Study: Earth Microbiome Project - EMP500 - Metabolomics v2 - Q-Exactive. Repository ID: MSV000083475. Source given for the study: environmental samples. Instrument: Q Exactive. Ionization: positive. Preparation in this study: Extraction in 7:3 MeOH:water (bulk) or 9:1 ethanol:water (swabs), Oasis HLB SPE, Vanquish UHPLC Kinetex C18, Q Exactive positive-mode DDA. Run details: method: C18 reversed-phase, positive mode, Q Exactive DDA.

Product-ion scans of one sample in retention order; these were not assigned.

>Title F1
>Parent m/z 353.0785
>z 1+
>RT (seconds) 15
80.9481|382
90.9766|460
158.9642|114
164.9301|419
186.9114|357
204.9227|121
254.9478|45
288.8601|1000
295.9353|49
296.6952|51
302.8813|49
306.8707|432
308.8738|110
324.8654|72

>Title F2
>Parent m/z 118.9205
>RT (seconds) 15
58.0655|1000
59.0689|137
59.0733|707
60.0766|130

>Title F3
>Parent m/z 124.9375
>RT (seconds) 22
51.9261|302
55.9349|1000
61.0293|260
66.9736|337
83.0606|685
97.0280|332
124.9375|763

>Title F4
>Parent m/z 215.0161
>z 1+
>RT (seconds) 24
70.0654|75
72.0809|76
81.0703|23
116.0704|109
215.0162|1000

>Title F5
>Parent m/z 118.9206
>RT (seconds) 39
58.0656|851
59.0734|1000
59.9306|107
60.0767|196
72.0813|41
91.0542|295
95.0494|41

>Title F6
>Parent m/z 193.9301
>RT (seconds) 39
58.0656|397
91.0543|199
107.0489|42
135.0440|1000
170.9141|113
188.9245|426
193.9299|262

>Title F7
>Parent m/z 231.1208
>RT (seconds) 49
72.0810|654
86.0965|787
97.0649|72
132.1023|101
231.1201|1000

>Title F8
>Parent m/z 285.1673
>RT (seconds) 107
161.0595|215
193.0645|50
221.0594|180
225.0910|544
238.0625|56
253.0598|58
253.0858|1000
267.1558|98
285.1663|978

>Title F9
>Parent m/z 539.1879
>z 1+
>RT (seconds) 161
104.9999|43
175.0364|763
181.0499|77
184.9540|42
198.0215|449
362.6815|55
539.1879|1000

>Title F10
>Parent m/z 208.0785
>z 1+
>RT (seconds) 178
166.0358|391
167.0395|1000
208.0782|736

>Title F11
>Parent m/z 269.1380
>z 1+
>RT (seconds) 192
55.0547|67
69.0338|108
81.0701|80
95.0854|79
97.0649|97
101.0596|288
111.0806|132
113.0598|69
121.1012|65
125.0596|1000
125.0959|723
127.0753|227
129.0543|128
139.0753|136
187.1117|65
205.1219|109
209.1171|354
211.1225|63
215.1076|65
233.1170|78
251.1279|315
269.1365|638

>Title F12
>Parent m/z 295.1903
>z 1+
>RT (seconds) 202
71.0494|496
93.0698|399
95.0854|386
99.0439|1000
107.0854|417
109.0647|409
109.1010|326
119.0853|234
121.1012|293
123.0802|260
125.0960|852
133.1010|656
135.0802|250
141.0908|402
149.1324|577
151.0387|240
159.1167|407
173.1323|799
201.1635|632
237.0910|262
259.2056|404
295.1882|741
